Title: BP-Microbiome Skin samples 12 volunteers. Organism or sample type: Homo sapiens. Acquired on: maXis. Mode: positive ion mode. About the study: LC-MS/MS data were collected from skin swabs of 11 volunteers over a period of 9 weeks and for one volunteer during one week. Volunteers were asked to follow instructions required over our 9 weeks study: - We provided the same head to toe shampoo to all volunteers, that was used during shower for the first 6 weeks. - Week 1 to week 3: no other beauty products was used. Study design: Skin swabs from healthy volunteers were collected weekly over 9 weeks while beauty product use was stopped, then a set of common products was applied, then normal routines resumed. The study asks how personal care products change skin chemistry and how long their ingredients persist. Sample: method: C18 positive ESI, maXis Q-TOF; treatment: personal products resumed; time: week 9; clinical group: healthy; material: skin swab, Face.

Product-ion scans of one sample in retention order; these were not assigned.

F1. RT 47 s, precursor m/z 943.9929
193.1130 3
219.0670 30
277.8936 3
302.0100 18
433.7373 26
486.9005 23
569.9832 15
642.8818 20
646.3391 31
688.2107 31
714.1875 8
725.7837 21
753.4083 17
761.8950 13
778.5451 24
779.1776 13
813.1220 15
838.8652 24
846.8353 17
869.0016 22
931.2036 7
941.2215 17
943.9929 100

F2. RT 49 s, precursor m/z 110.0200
74.9754 8
78.0004 7
87.0036 100
87.1168 19
88.0004 7
97.0264 38
98.0119 25
98.0473 19
99.0152 29
105.0110 40
110.0216 33

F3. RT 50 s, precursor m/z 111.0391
87.0044 100
87.0204 17
88.0227 80
98.9114 28
99.0142 80
111.0415 73

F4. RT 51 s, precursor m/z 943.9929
222.1582 42
269.1061 41
290.0462 39
350.1358 29
380.3866 5
412.9079 35
422.0957 5
422.2509 40
442.8470 33
454.9813 26
491.0763 22
498.0524 34
531.1801 22
603.8892 30
625.9678 45
651.1895 22
691.9598 28
730.9175 26
732.0627 34
736.0699 14
764.8440 22
821.9885 20
822.6555 19
873.1668 39
930.8209 20
943.9902 100

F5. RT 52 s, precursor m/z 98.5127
79.0150 47
81.0692 30
88.5233 40
90.5246 52
96.5122 45
98.5131 100

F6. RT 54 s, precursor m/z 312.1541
104.0678 50
112.1187 55
123.0446 54
124.0478 62
125.1017 41
127.1108 59
130.0479 52
133.0346 77
161.8731 6
165.0602 61
180.0376 49
182.0818 100
183.0896 59
237.0270 16
248.1071 78
261.0374 18
266.1449 67
288.9906 54
293.1179 32
294.1057 19
295.0782 56

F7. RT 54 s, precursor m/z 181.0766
97.9666 41
99.0755 20
111.9693 31
113.9659 43
129.9777 22
138.9551 4
139.9787 24
141.9566 41
155.9567 24
157.9716 38
158.9700 24
159.9688 100
160.0044 33
162.0122 37
163.0335 21
163.1351 20
165.0577 31
177.9790 31
181.0730 34

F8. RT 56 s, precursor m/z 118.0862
100.0435 15
118.0862 100

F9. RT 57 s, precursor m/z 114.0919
113.0193 12
113.0952 16
113.9638 18
114.0929 100

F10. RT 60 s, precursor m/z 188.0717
95.0859 37
111.0436 47
116.9478 30
118.0640 40
119.0706 38
144.0843 21
144.1129 12
146.0583 42
153.0927 46
170.0574 36
171.0658 35
171.1141 28
181.9418 33
188.0732 100

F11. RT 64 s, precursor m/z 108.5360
87.0055 100
91.9487 42
96.0070 67
98.0119 73
101.9976 23
107.0230 54

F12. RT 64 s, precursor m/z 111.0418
77.9952 41
86.0679 16
87.0039 46
87.0741 9
88.0041 15
88.0209 48
97.0127 46
97.0264 48
99.0159 100
100.0276 34
100.1290 27
105.0150 23
109.0188 46
109.0354 11

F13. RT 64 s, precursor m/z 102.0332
79.0185 84
88.0224 89
91.9487 76
97.0303 100

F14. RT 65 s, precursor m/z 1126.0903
167.8044 29
188.0719 100
190.0786 19
204.9834 13
205.0992 92
206.0954 21
209.0707 16
228.1175 20
319.1853 14
342.9859 16
384.1096 13
442.9973 17
645.8177 29
657.9838 18
677.9693 26
688.4340 20
696.0125 16
741.2072 14
746.6781 17
757.6200 12
789.9974 17
790.9959 15
816.7585 14
828.9615 18
854.4293 28
885.7051 14
901.6016 12
922.0062 27
922.0950 13
923.0310 17
924.2513 14
944.9808 12
950.5683 12
1025.5005 19
1066.8811 24
1083.9545 19

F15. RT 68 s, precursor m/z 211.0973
107.0743 78
135.0484 100
143.9959 88
149.0611 59
156.9961 54
167.0121 78
175.0921 95
195.1178 20
208.1805 68

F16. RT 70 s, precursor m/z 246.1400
115.1297 35
125.0572 53
146.0452 36
151.0751 47
183.1112 100
189.0759 13
193.0878 46
194.1306 15
195.1012 45
209.1483 56
212.1894 41
218.0321 22
218.9312 33
228.1414 55
229.0130 31
229.1151 53
230.1214 45

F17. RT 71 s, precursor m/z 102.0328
88.0227 94
97.0264 91
98.0257 100

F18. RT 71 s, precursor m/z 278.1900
132.0642 52
132.9567 67
149.0196 58
150.0628 80
166.0834 57
178.0798 77
180.1043 37
187.1292 52
191.0766 52
192.0905 51
205.0887 81
218.1026 67
220.0799 65
221.0335 51
227.0828 100
233.1348 51
234.0159 91
242.0109 54
243.0511 53
251.0403 38
257.1337 63
261.1273 67
263.1034 59

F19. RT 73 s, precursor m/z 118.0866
85.8928 2
118.0879 100

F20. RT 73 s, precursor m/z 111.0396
78.0004 44
83.0500 49
87.0029 93
88.0283 46
96.0100 57
97.0342 56
99.0141 100
108.9379 17
111.0394 51

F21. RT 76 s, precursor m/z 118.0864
96.1316 2
118.0862 100

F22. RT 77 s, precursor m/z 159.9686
89.9391 58
95.0840 35
97.0342 32
97.0538 18
97.0675 53
97.1087 57
97.9680 69
102.0879 58
113.9617 73
115.9674 49
125.9884 33
131.9719 96
139.0582 46
141.0603 13
141.0924 46
141.9600 100
142.9578 57
149.9848 40
159.9667 54

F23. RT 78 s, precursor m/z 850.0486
245.9388 20
274.9714 39
308.0226 47
339.9405 36
367.9814 19
389.9405 30
391.9411 39
393.1306 39
396.2347 22
431.0084 24
467.1114 35
468.9994 31
471.9616 29
481.0003 32
517.0624 31
541.0987 26
544.9529 26
561.0665 19
564.9390 20
583.9824 31
612.0398 24
637.0773 22
648.1992 26
653.5142 47
659.2744 38
665.1880 35
666.9683 19
675.9571 60
676.3861 22
695.8130 20
705.9386 19
712.6252 24
763.4473 34
808.0071 100
808.1908 28
814.2264 29

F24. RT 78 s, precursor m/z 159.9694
84.9557 32
95.0878 33
100.0793 44
113.9661 42
127.0705 22
132.0848 34
141.0889 58
148.9835 43
159.9679 100

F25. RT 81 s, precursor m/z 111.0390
77.9986 100
88.0221 93
91.0270 97
97.0264 94
99.0142 100
100.0335 70

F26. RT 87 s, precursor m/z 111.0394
79.0150 23
92.9886 24
97.0284 51
99.0128 100
100.0296 38

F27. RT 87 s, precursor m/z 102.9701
86.9091 52
88.2318 9
89.5381 51
90.3317 25
95.5906 30
97.0284 60
99.5328 100

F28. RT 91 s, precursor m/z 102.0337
87.8680 46
88.0228 36
90.0222 38
97.0276 100
97.0500 9
102.0338 49

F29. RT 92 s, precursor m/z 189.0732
93.0691 43
113.9342 41
113.9639 32
120.0880 47
125.9905 30
127.0750 43
135.0832 46
142.0348 45
144.0485 32
144.0839 39
145.9444 21
146.0568 100
147.0729 47
149.9606 39
154.9653 33
170.0963 5
173.0779 69
189.0732 38

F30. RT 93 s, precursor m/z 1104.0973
181.0878 34
183.0985 100
464.9658 9
475.0981 11
476.8458 9
487.0051 11
488.9724 19
501.1623 16
516.1996 8
630.0225 4
643.6221 7
645.5652 11
655.8287 7
683.8413 9
710.7429 11
712.4822 21
740.0820 10
766.9285 17
773.9581 13
809.5819 14
814.7259 11
815.6511 11
844.9725 9
848.0552 11
869.1470 16
873.4951 14
882.0764 17
908.6229 10
943.9599 8
959.8949 7
1037.9261 17
1075.1044 9
